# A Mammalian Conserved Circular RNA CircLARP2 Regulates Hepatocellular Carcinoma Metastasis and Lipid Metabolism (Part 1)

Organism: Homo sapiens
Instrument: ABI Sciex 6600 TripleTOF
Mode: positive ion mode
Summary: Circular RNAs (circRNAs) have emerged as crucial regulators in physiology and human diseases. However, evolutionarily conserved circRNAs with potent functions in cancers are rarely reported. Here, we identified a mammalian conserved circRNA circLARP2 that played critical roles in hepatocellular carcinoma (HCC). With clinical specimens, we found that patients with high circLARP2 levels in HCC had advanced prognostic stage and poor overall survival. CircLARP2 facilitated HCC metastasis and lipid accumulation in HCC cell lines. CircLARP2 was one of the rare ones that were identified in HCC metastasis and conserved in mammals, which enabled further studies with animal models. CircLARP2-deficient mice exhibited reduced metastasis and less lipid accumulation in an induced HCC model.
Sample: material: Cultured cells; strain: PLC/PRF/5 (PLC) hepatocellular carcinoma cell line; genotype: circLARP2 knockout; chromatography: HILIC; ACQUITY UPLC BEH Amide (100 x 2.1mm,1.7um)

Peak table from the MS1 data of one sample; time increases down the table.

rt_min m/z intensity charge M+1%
5.50 390.932 2.1e3 - -
5.50 1160.905 2.0e3 - -
5.51 562.926 1.6e4 1 13
5.51 480.924 1.1e4 - -
5.51 398.922 8.4e3 - -
5.51 120.965 6.6e3 - -
5.51 316.919 6.0e3 - -
5.51 414.954 5.3e3 - -
5.51 750.890 4.1e3 - -
5.51 697.911 3.4e3 - -
5.51 291.100 3.3e3 - -
5.51 914.898 2.8e3 - -
5.51 615.913 2.4e3 - -
5.51 294.964 2.4e3 - -
5.51 893.402 2.2e3 - -
5.51 262.980 2.2e3 - -
5.52 144.926 4.9e3 - -
5.52 575.976 2.2e3 - -
5.53 602.085 1.6e4 - -
5.53 491.054 1.4e4 - -
5.53 216.019 1.4e4 - -
5.53 313.998 1.1e4 - -
5.53 485.990 9.8e3 - -
5.53 649.997 9.7e3 - -
5.53 340.031 7.4e3 - -
5.53 301.141 2.0e3 - -
5.55 256.013 1.5e4 - -
5.55 520.083 1.2e4 - -
5.55 149.992 1.1e4 - -
5.55 409.052 9.1e3 - -
5.55 170.115 4.3e3 - -
5.55 882.192 4.1e3 - -
5.55 279.974 3.7e3 - -
5.56 549.107 1.9e4 - -
5.56 660.137 1.7e4 1 20
5.56 438.079 1.6e4 1 15
5.56 690.165 1.4e4 1 19
5.56 368.005 1.3e4 - -
5.56 573.067 1.3e4 1 28
5.56 705.136 9.6e3 - -
